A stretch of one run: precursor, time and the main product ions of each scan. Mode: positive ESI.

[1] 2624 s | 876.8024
mz,intensity
69.071,51
81.071,74
83.086,51
95.086,86
109.102,60
144.081,57
201.128,46
212.144,47
265.253,42
577.520,100

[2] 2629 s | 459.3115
mz,intensity
57.071,13
69.071,100
81.071,16
83.086,41
95.086,15
107.086,12
109.102,12
149.133,14
201.128,17
317.175,11

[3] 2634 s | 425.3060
mz,intensity
69.071,100
83.086,33
149.133,25
173.096,92
185.096,67
191.107,98
250.108,36
265.159,36
283.170,56
407.296,65

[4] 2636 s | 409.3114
mz,intensity
69.071,100
81.071,38
83.086,42
95.086,40
149.133,37
174.092,34
233.129,34
323.128,37
391.300,33
409.311,52

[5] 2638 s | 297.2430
mz,intensity
67.055,9
81.071,16
95.086,19
109.102,11
121.102,8
135.117,9
169.159,19
183.138,100
184.142,10
251.237,22

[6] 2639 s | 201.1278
mz,intensity
119.086,33
128.144,29
131.086,22
145.101,20
172.088,40
173.096,100
173.133,43
174.100,7
183.117,5
201.128,96

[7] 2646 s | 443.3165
mz,intensity
69.071,100
81.071,25
83.086,36
95.086,37
107.086,23
119.086,26
149.133,31
239.143,19
283.169,21
407.295,30

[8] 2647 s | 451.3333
mz,intensity
69.071,84
83.086,33
209.133,18
221.133,29
247.148,100
248.154,16
249.164,35
373.290,23
391.300,20
433.322,18

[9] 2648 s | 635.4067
mz,intensity
135.117,8
142.087,6
147.117,4
154.087,4
168.066,6
186.077,65
187.080,4
300.196,11
318.207,100
319.210,16

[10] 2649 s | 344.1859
mz,intensity
60.045,11
119.086,62
131.086,24
135.117,13
145.101,9
173.096,19
173.133,100
174.136,8
194.081,17
201.128,62

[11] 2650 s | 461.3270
mz,intensity
69.071,100
81.071,37
83.086,61
93.070,36
95.086,47
107.086,36
135.117,33
149.133,43
191.107,45
305.248,81

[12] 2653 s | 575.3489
mz,intensity
119.086,4
173.133,6
177.128,5
197.092,17
373.212,100
374.215,16

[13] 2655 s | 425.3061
mz,intensity
69.071,100
83.086,44
149.133,36
173.096,45
185.096,45
191.107,52
250.107,32
265.159,34
283.169,38
407.295,59

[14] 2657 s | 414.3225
mz,intensity
57.071,12
71.086,33
85.102,24
89.060,72
121.065,100
133.086,43
165.091,74
209.117,18
247.206,10
271.154,62

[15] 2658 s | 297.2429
mz,intensity
81.071,72
83.086,46
93.071,39
95.086,76
107.086,48
109.102,38
121.102,89
135.117,74
183.138,100
233.227,72

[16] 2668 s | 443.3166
mz,intensity
69.071,100
81.071,26
83.086,47
95.086,30
107.086,28
149.133,24
163.148,20
283.170,25
407.295,22
425.306,25

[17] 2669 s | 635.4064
mz,intensity
135.117,11
142.086,6
147.117,5
154.086,4
168.066,6
184.097,4
186.076,62
300.196,11
318.206,100
319.210,15

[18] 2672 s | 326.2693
mz,intensity
57.071,21
71.086,58
85.102,36
89.060,51
95.050,25
98.985,35
121.065,100
165.091,47
183.102,81
226.217,7

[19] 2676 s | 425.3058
mz,intensity
69.071,100
81.071,28
83.086,35
173.096,31
185.096,54
191.107,24
239.143,32
265.158,30
283.169,51
407.295,48

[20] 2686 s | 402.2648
mz,intensity
67.055,27
81.071,48
95.086,46
109.102,27
121.102,32
135.117,100
147.117,30
149.133,70
283.193,31
301.204,37

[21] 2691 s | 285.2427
mz,intensity
57.071,55
69.071,28
71.086,44
81.071,45
85.102,26
95.086,79
97.102,29
109.102,49
123.117,26
285.243,100

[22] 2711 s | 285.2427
mz,intensity
57.034,14
57.071,63
69.071,37
71.086,52
81.071,39
95.086,77
98.985,14
109.102,53
160.977,32
285.243,100

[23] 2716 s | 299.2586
mz,intensity
69.071,29
71.086,36
81.071,61
83.086,32
95.086,65
97.102,32
109.102,34
135.117,100
168.066,61
282.186,28

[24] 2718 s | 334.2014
mz,intensity
135.117,31
149.133,97
201.128,10
219.138,11
229.123,20
246.149,10
247.133,100
248.137,14
264.160,12
265.144,42

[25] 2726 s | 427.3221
mz,intensity
69.071,100
81.071,30
83.086,46
95.086,32
135.117,28
173.097,28
187.112,23
267.174,29
285.185,22
409.311,37

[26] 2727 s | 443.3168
mz,intensity
69.071,100
81.071,27
83.086,41
95.086,45
149.133,31
189.092,23
191.107,33
283.169,30
407.296,25
425.306,28

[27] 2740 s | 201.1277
mz,intensity
119.086,31
128.144,27
131.086,28
145.102,22
158.110,5
172.089,37
173.097,96
173.133,50
174.100,6
201.128,100

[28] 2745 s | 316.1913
mz,intensity
119.086,58
131.086,20
145.101,6
173.096,19
173.133,100
174.136,11
184.061,11
201.128,79
202.131,9
316.191,6

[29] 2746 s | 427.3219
mz,intensity
69.071,97
81.071,22
83.086,41
95.086,22
173.096,50
175.112,41
187.112,78
191.107,100
267.174,58
409.311,47

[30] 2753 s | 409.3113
mz,intensity
69.071,100
81.071,32
83.086,38
173.096,45
175.076,61
187.112,66
265.159,50
267.174,60
391.300,49
409.311,54

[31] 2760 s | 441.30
mz,intensity
69.071,66
83.086,26
95.086,26
135.117,100
136.120,26
149.133,31
191.107,73
205.086,31
274.144,57
301.204,30

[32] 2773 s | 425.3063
mz,intensity
69.071,100
81.071,20
83.086,36
107.086,19
135.117,17
283.170,31
379.300,26
389.285,20
407.295,35
425.306,39

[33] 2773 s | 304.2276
mz,intensity
69.071,7
83.086,7
111.117,10
135.117,17
154.050,10
154.086,100
159.117,6
170.118,10
286.217,13
304.227,28

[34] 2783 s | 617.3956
mz,intensity
116.071,15
237.124,20
239.139,100
240.143,10
251.139,14
265.119,13
273.167,6
283.129,25
441.276,74
442.278,17

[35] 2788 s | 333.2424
mz,intensity
69.071,56
83.086,23
93.071,16
95.086,18
107.086,18
121.102,13
135.117,50
149.133,100
191.107,18
245.154,14

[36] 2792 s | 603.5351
mz,intensity
67.055,37
69.071,45
81.071,59
83.086,38
95.086,68
121.102,49
135.117,36
149.133,50
173.133,51
201.128,100

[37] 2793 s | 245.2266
mz,intensity
95.086,15
107.086,14
121.102,24
133.102,20
147.117,15
149.133,13
161.133,34
163.148,20
175.148,20
245.227,100

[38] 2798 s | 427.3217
mz,intensity
69.071,100
81.071,22
83.086,35
95.086,23
171.081,32
173.096,69
187.112,30
191.107,32
267.175,34
409.311,39

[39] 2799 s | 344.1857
mz,intensity
119.086,64
131.086,23
145.101,8
172.088,7
173.096,22
173.133,100
174.136,10
183.117,4
201.128,57
202.131,6

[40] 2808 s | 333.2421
mz,intensity
69.071,51
83.086,20
93.070,20
95.086,19
107.086,21
135.117,45
147.117,14
149.133,100
163.148,15
191.107,21

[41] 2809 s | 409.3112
mz,intensity
69.071,100
81.071,27
83.086,38
109.102,19
197.133,20
265.159,27
267.175,30
323.126,24
391.300,54
409.311,49

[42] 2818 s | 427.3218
mz,intensity
57.071,16
69.071,100
81.071,21
83.086,38
95.086,15
159.117,26
267.175,23
391.301,28
409.311,25
427.322,15

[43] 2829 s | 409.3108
mz,intensity
69.071,100
81.071,17
83.086,41
95.086,20
197.132,20
215.143,21
265.159,25
267.174,42
391.300,31
409.311,52

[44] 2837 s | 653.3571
mz,intensity
136.037,16
173.133,11
223.110,10
241.121,6
336.157,100
337.160,15
340.189,49
453.237,9
525.182,12
581.245,18

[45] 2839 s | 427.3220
mz,intensity
69.071,100
81.071,16
83.086,34
95.086,18
173.096,14
267.174,21
285.186,15
391.301,15
409.311,27
427.323,21

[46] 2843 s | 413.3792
mz,intensity
69.071,33
81.071,38
95.086,35
109.102,31
159.117,59
161.133,32
173.133,34
395.368,100
396.371,31
413.379,36

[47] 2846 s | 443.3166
mz,intensity
69.071,40
83.086,20
231.139,37
232.146,100
259.170,30
285.185,38
395.295,48
396.299,17
398.319,34
410.319,38

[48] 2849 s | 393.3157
mz,intensity
69.071,100
83.086,32
157.101,23
209.133,17
223.148,17
249.164,78
250.172,40
251.180,41
375.305,86
376.309,15

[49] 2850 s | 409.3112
mz,intensity
57.071,14
69.071,100
81.071,19
83.086,35
95.086,15
265.159,13
267.175,30
323.128,13
391.300,19
409.314,18

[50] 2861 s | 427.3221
mz,intensity
57.071,14
69.071,100
81.071,18
83.086,40
95.086,11
107.086,12
267.175,14
285.186,16
391.301,15
409.311,16

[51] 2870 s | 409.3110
mz,intensity
69.071,100
81.071,17
83.086,39
173.096,26
237.164,15
267.175,27
363.268,51
363.305,20
391.300,39
409.311,27

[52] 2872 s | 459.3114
mz,intensity
69.071,76
81.071,18
83.086,36
95.086,22
107.086,18
149.133,84
191.107,37
219.211,23
245.154,21
315.232,100

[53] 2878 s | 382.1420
mz,intensity
73.006,9
114.073,7
148.990,12
166.048,87
180.063,35
181.067,7
202.794,21
292.026,14
340.189,39
382.142,100

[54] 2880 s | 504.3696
mz,intensity
69.071,21
83.086,11
95.086,7
125.133,7
149.133,34
191.107,27
219.211,19
245.154,14
315.232,100
316.235,21

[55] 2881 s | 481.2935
mz,intensity
355.224,36
356.228,6
376.313,2
481.294,100

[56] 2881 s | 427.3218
mz,intensity
69.071,65
83.086,22
135.117,10
173.096,14
191.107,24
267.174,100
268.178,13
285.185,13
391.300,12
409.311,10

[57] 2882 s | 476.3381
mz,intensity
69.071,22
83.086,12
95.086,8
125.133,8
149.133,35
191.107,26
219.211,17
245.154,15
315.232,100
316.235,16

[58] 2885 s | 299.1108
mz,intensity
81.071,4
135.117,19
150.055,6
168.066,9
211.057,4
256.264,13
257.267,100
258.270,11
282.186,5
299.110,38

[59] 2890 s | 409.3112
mz,intensity
69.071,55
83.086,18
173.096,27
191.107,25
267.175,100
268.179,13
285.185,15
323.128,11
391.300,22
409.311,32

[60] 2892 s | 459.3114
mz,intensity
69.071,53
83.086,26
95.086,16
149.133,86
163.148,14
191.107,40
219.211,26
245.154,21
315.232,100
316.236,15

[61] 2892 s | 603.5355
mz,intensity
67.055,45
69.071,72
81.071,92
83.086,60
95.086,100
109.102,57
121.102,52
135.117,46
149.133,36
201.128,37

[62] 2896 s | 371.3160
mz,intensity
67.055,40
69.071,36
81.071,86
83.086,43
95.086,100
97.102,49
109.102,62
121.102,48
135.117,53
149.133,37

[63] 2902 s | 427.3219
mz,intensity
69.071,56
83.086,22
163.148,16
191.107,14
267.175,45
285.185,100
286.189,13
391.300,12
409.311,78
410.314,17

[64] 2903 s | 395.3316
mz,intensity
57.071,13
69.071,100
83.086,34
109.102,10
196.059,27
211.149,12
251.180,16
253.195,14
293.227,10
377.322,14

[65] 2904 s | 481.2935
mz,intensity
355.224,44
356.227,7
481.294,100

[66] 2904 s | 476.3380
mz,intensity
69.071,21
83.086,12
95.086,7
125.133,7
149.133,36
191.107,30
219.211,19
245.154,14
315.232,100
316.235,19

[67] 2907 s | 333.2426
mz,intensity
69.071,50
81.071,13
83.086,27
93.070,18
95.086,19
107.086,19
116.071,13
135.117,48
149.133,100
191.107,20

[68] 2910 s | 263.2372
mz,intensity
67.055,42
81.071,79
95.086,93
109.102,66
121.102,35
123.117,32
133.102,33
161.133,29
245.227,86
263.237,100

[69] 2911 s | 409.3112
mz,intensity
69.071,98
81.071,27
83.086,42
95.086,20
163.149,20
265.159,32
267.175,42
285.185,87
391.300,40
409.311,100

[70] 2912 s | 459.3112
mz,intensity
69.071,65
83.086,30
95.086,18
149.133,99
191.107,50
219.211,31
231.138,15
245.154,27
315.232,100
316.235,16

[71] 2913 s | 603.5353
mz,intensity
69.071,62
81.071,65
83.086,51
95.086,100
97.102,44
109.102,45
121.101,47
135.117,43
149.133,38
201.127,54

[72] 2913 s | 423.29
mz,intensity
69.071,89
81.071,23
83.086,33
143.070,18
281.154,52
298.157,67
299.164,40
389.283,20
405.280,25
423.290,100

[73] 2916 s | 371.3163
mz,intensity
67.055,46
71.086,39
81.071,80
83.086,48
95.086,100
97.102,47
109.102,62
121.102,49
135.117,47
149.133,37

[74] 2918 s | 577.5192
mz,intensity
57.071,46
67.055,35
69.071,42
71.086,45
81.071,66
83.086,60
95.086,100
97.102,45
109.102,52
135.117,33

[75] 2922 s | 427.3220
mz,intensity
69.071,100
81.071,36
83.086,32
95.086,13
107.086,11
109.102,11
267.175,16
285.185,40
381.315,12
409.311,34

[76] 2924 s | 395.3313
mz,intensity
57.071,11
69.071,100
83.086,32
125.133,8
199.148,9
211.148,13
213.164,8
251.180,15
253.195,11
377.320,11

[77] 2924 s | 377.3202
mz,intensity
69.071,100
81.071,16
83.086,32
157.101,35
159.117,34
183.117,13
251.180,23
252.188,15
253.195,18
377.321,80

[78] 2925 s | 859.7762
mz,intensity
67.055,39
69.071,50
81.071,62
83.086,57
95.086,100
97.102,42
109.102,56
135.117,38
184.074,40
577.518,34

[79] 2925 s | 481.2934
mz,intensity
355.224,43
356.227,6
481.294,100

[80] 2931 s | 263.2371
mz,intensity
67.055,35
81.071,70
95.086,77
109.102,59
121.102,30
123.117,30
133.101,28
147.117,26
245.227,83
263.237,100

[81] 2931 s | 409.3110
mz,intensity
69.071,100
83.086,36
95.086,22
173.096,26
247.148,26
265.159,38
267.175,20
363.304,24
391.300,27
409.311,37

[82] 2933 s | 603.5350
mz,intensity
67.055,54
69.071,55
81.071,72
83.086,67
95.086,100
97.102,54
109.102,54
121.101,47
135.117,47
201.128,44

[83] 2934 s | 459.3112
mz,intensity
69.071,82
81.071,28
83.086,46
95.086,29
107.086,23
149.133,86
191.107,41
219.211,35
245.154,26
315.232,100

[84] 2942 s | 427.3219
mz,intensity
69.071,52
81.071,15
83.086,19
163.148,14
227.143,11
284.177,15
285.185,100
286.189,15
409.311,75
410.314,19

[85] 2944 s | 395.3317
mz,intensity
57.071,14
69.071,100
83.086,35
125.133,9
196.058,29
211.148,12
251.180,15
253.195,12
293.227,9
377.320,12

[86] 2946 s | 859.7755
mz,intensity
67.055,46
69.071,47
81.071,82
83.086,57
95.086,100
97.102,50
109.102,60
135.117,42
184.074,51
577.520,45

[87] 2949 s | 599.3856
mz,intensity
81.071,5
149.133,46
177.128,9
247.145,100
248.148,11
422.258,6
423.265,12

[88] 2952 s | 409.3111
mz,intensity
69.071,95
81.071,22
83.086,31
95.086,19
265.159,21
267.175,24
284.178,20
285.185,100
391.300,33
409.311,99

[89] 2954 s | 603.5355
mz,intensity
67.055,52
69.071,64
81.071,95
83.086,65
95.086,100
97.102,65
109.102,72
121.102,57
135.117,53
201.128,48

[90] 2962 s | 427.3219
mz,intensity
69.071,75
81.071,38
83.086,28
191.107,20
227.143,23
285.185,100
286.189,16
391.300,22
409.311,69
410.314,16

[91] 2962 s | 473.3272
mz,intensity
69.071,68
81.071,28
83.086,100
97.102,22
107.086,21
121.102,18
163.148,44
259.170,17
329.248,85
330.251,19

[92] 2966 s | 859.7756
mz,intensity
67.055,42
69.071,62
81.071,100
83.086,62
95.086,99
97.102,62
109.102,55
135.117,37
184.074,35
577.520,43

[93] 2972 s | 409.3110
mz,intensity
69.071,100
81.071,28
83.086,38
173.096,36
191.107,79
267.175,40
285.185,43
323.128,26
391.300,57
409.311,88

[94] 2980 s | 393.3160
mz,intensity
69.071,100
83.086,31
157.101,20
223.148,18
249.164,77
250.172,38
251.180,42
267.175,15
375.305,76
376.309,19

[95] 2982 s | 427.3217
mz,intensity
69.071,66
81.071,100
83.086,22
95.086,14
107.086,12
173.097,10
191.107,12
267.175,20
285.186,26
409.311,24

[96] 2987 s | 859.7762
mz,intensity
67.055,36
69.071,42
81.071,59
83.086,53
95.086,100
97.102,44
109.102,55
121.102,32
135.117,41
577.519,33

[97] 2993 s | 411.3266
mz,intensity
57.071,9
69.071,100
81.071,11
83.086,29
95.086,12
109.102,11
251.180,13
269.190,11
393.315,12
411.327,14

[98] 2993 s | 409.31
mz,intensity
69.071,100
83.086,36
95.086,25
133.065,43
191.107,59
267.174,24
285.185,23
323.128,33
391.300,30
409.311,68

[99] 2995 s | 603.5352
mz,intensity
67.055,55
69.071,63
81.071,81
83.086,63
95.086,100
97.102,53
109.102,53
121.102,57
135.117,55
201.128,40

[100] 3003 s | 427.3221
mz,intensity
57.071,13
69.071,84
81.071,100
83.086,27
95.086,16
107.086,15
133.065,17
267.175,15
285.186,24
409.311,30

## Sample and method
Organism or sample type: Aspergillus aculeatus
Acquired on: Q Exactive
Study: FAC-MS A terreus
